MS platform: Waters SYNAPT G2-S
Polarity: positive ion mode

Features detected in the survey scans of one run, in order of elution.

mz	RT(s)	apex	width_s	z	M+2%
102.0134	226	6.0e2	58	-	-
550.1232	229	3.3e3	58	-	-
476.1879	229	3.0e3	13	-	-
149.0712	229	2.4e3	17	-	-
521.2586	229	1.2e3	24	-	-
462.7388	229	1.0e3	33	-	-
180.0879	234	8.0e3	16	-	-
265.0851	234	2.2e3	12	-	-
466.7548	234	1.3e3	17	-	-
456.2593	234	9.8e2	26	-	-
288.9203	234	8.6e2	34	-	-
307.8606	234	8.4e2	58	-	-
184.8859	234	8.1e2	62	-	-
450.7421	238	1.3e3	29	-	-
515.2624	238	1.2e3	72	-	-
493.2598	238	1.0e3	41	-	-
385.2541	238	7.8e2	21	-	-
181.9327	238	5.4e2	24	-	-
152.0708	241	7.7e3	12	-	-
398.1722	241	5.8e3	12	-	-
436.1291	241	3.7e3	12	-	-
173.0798	241	2.6e3	26	-	-
407.2265	241	1.1e3	21	-	-
434.9616	241	9.9e2	29	-	-
220.9334	241	8.2e2	50	-	-
435.2187	241	8.1e2	41	-	-
482.5913	241	7.2e2	21	-	-
590.1172	246	6.5e3	12	-	-
521.2651	246	4.0e3	24	-	-
251.1387	246	3.2e3	17	-	-
434.4656	246	3.0e3	17	-	-
326.0531	246	1.8e3	21	-	-
521.5967	246	1.5e3	21	3	-
434.7396	246	1.3e3	24	-	-
475.2618	246	1.3e3	29	3	-
383.2278	246	1.1e3	36	-	-
530.7715	246	1.1e3	51	-	-
503.2527	246	9.9e2	33	-	-
149.0231	246	6.8e2	120	-	-
230.0953	250	6.6e3	22	-	-
578.9518	250	4.5e3	55	3	-
301.0975	250	4.2e3	34	-	-
434.7160	250	4.1e3	21	-	-
211.1439	250	2.4e3	12	-	-
430.2109	250	1.3e3	17	-	-
508.2486	250	1.2e3	29	-	-
510.2606	250	8.3e2	67	-	-
393.7201	250	7.7e2	26	-	-
302.1955	255	6.2e3	29	-	-
229.1544	255	4.4e3	33	-	-
420.0394	255	3.0e3	59	-	-
412.5573	255	2.0e3	59	-	-
557.2992	255	1.3e3	34	-	-
423.2287	255	1.2e3	33	-	-
810.1571	255	1.2e3	43	-	-
480.2442	255	1.1e3	29	-	-
431.5308	255	1.1e3	55	-	-
515.2533	255	1.0e3	41	-	-
133.0620	255	8.5e2	29	-	-
141.9589	255	7.2e2	58	-	-
543.5345	258	2.9e3	38	-	-
382.7295	258	1.9e3	29	-	-
235.0591	258	1.4e3	55	-	-
369.2227	258	1.4e3	34	-	-
439.0128	258	1.2e3	59	2	-
306.6564	258	8.7e2	46	-	-
494.0226	258	6.2e2	38	-	-
824.1084	263	7.6e3	29	1	-
839.0722	263	7.5e3	43	1	21
207.1125	263	6.5e3	16	-	-
205.0968	263	5.3e3	17	-	-
846.0907	263	2.3e3	59	1	-
477.0467	263	2.1e3	59	-	-
539.2764	263	1.6e3	62	-	-
842.0815	263	1.5e3	50	-	-
613.3002	267	4.0e3	33	-	-
467.2489	267	9.8e2	16	-	-
478.2407	267	8.2e2	38	-	-
461.0810	271	3.4e3	59	1	-
245.0590	271	2.6e3	38	-	-
639.1996	276	4.4e3	17	-	-
451.2301	276	2.5e3	30	-	-
315.1077	276	1.8e3	33	-	-
498.2585	276	1.0e3	26	-	-
479.0916	279	4.3e3	43	-	-
608.3049	279	4.0e3	26	-	-
271.1155	279	3.2e3	21	-	-
568.2895	279	1.4e3	42	-	-
420.5414	279	1.2e3	54	-	-
570.2767	279	1.1e3	47	-	-
588.2933	279	9.5e2	38	-	-
588.0324	279	8.4e2	47	-	-
495.0590	279	8.0e2	38	-	-
457.1097	284	6.0e3	47	1	-
520.9314	284	5.1e3	30	-	-
579.2872	284	4.6e3	17	3	-
819.3795	284	4.0e3	12	-	-
147.0768	284	1.0e3	55	-	-
646.9238	284	9.8e2	30	-	-
600.2993	288	2.2e3	21	-	-
167.9170	288	2.0e3	269	-	-
497.1118	288	1.9e3	21	-	-
114.0915	288	1.7e3	26	-	-
635.3239	288	1.2e3	54	-	-
383.2074	293	7.1e3	12	-	-
421.2185	293	4.4e3	16	-	-
567.3079	293	4.3e3	12	-	-
510.6073	293	4.1e3	21	-	-
511.2768	293	2.8e3	30	-	-
191.9397	293	1.8e3	248	-	-
537.2732	293	1.7e3	21	-	-
838.3695	293	1.6e3	21	-	-
496.2591	293	1.3e3	38	-	-
490.2458	293	1.1e3	45	-	-
507.2460	293	1.1e3	47	-	-
575.2891	293	1.1e3	47	-	-
410.2248	293	1.1e3	25	-	-
579.2789	296	6.0e3	12	3	-
229.1540	296	4.9e3	21	-	-
116.0709	296	4.1e3	33	-	-
536.2729	296	1.7e3	26	-	-
580.2857	296	1.5e3	47	-	-
550.2723	296	1.4e3	43	-	-
611.3081	296	1.4e3	25	-	-
475.1238	296	1.3e3	68	-	-
519.2569	296	9.4e2	89	-	-
698.7630	300	6.9e3	21	-	-
687.2654	300	6.9e3	21	-	-
646.7592	300	4.5e3	21	-	-
709.7656	300	4.2e3	21	2	-
120.0809	300	4.0e3	25	-	-
551.2986	300	4.0e3	16	-	-
642.3016	300	2.2e3	17	-	-
666.2987	300	1.8e3	30	-	-
129.1024	300	1.8e3	164	-	-
562.2871	300	1.6e3	16	-	-
648.2936	300	1.6e3	30	-	-
629.3127	300	1.5e3	30	-	-
408.2342	300	1.5e3	25	-	-
573.2835	300	1.3e3	47	-	-
653.2920	300	7.8e2	47	-	-
646.3309	305	2.4e3	12	-	-
571.2794	305	1.7e3	38	-	-
407.2272	305	1.6e3	54	-	-
614.3019	305	1.5e3	25	-	-
519.1176	305	1.2e3	42	-	-
490.2598	305	1.1e3	25	-	-
288.9211	305	1.1e3	68	-	-
657.3293	309	2.1e3	26	-	-
646.2846	309	1.8e3	45	-	-
491.2408	309	1.5e3	21	-	-
519.1111	309	1.5e3	68	-	-
641.3198	309	1.3e3	33	-	-
500.2642	309	1.1e3	37	-	-
141.9589	309	6.9e2	38	-	-
280.0974	314	1.6e3	25	-	-
225.1090	314	1.5e3	55	-	-
564.7838	314	1.4e3	30	-	-
690.3229	314	1.3e3	38	-	-
583.2916	314	1.1e3	47	-	-
599.9442	317	1.8e3	50	3	-
491.2509	317	1.6e3	45	-	-
465.2538	317	1.5e3	33	-	-
456.2335	317	1.4e3	21	-	-
541.2969	317	1.2e3	21	-	-
502.2640	317	1.1e3	38	-	-
577.2942	317	9.6e2	26	-	-
549.2642	317	9.5e2	35	-	-
601.2953	317	8.7e2	52	-	-
487.2551	322	1.8e3	47	-	-
488.2523	322	1.5e3	75	-	-
632.2980	322	1.4e3	64	-	-
405.2230	322	1.2e3	38	-	-
594.3023	322	1.1e3	42	-	-
601.2692	322	9.1e2	47	-	-
213.1236	322	8.2e2	59	-	-
708.3550	326	6.9e3	17	-	-
708.1042	326	4.8e3	17	2	-
658.8335	326	4.1e3	21	2	-
494.2543	326	2.9e3	63	-	-
590.3021	326	2.5e3	42	-	-
567.2885	326	2.3e3	59	-	-
480.2405	326	2.2e3	38	-	-
525.2664	326	2.1e3	45	-	-
601.3303	326	1.9e3	33	-	-
839.1478	326	1.6e3	38	-	-
662.3357	326	1.5e3	81	-	-
556.2759	326	1.5e3	38	-	-
381.2102	326	1.3e3	16	-	-
580.3023	326	1.3e3	47	-	-
475.2466	326	1.2e3	47	-	-
680.3309	326	1.2e3	66	-	-
552.2814	326	1.1e3	30	-	-
827.1472	326	1.1e3	42	-	-
676.3264	326	1.0e3	33	-	-
512.2512	326	8.9e2	33	-	-
439.0996	330	7.0e3	16	-	-
246.1230	330	5.2e3	12	-	-
531.2709	330	4.4e3	30	-	-
603.6491	330	4.0e3	50	-	-
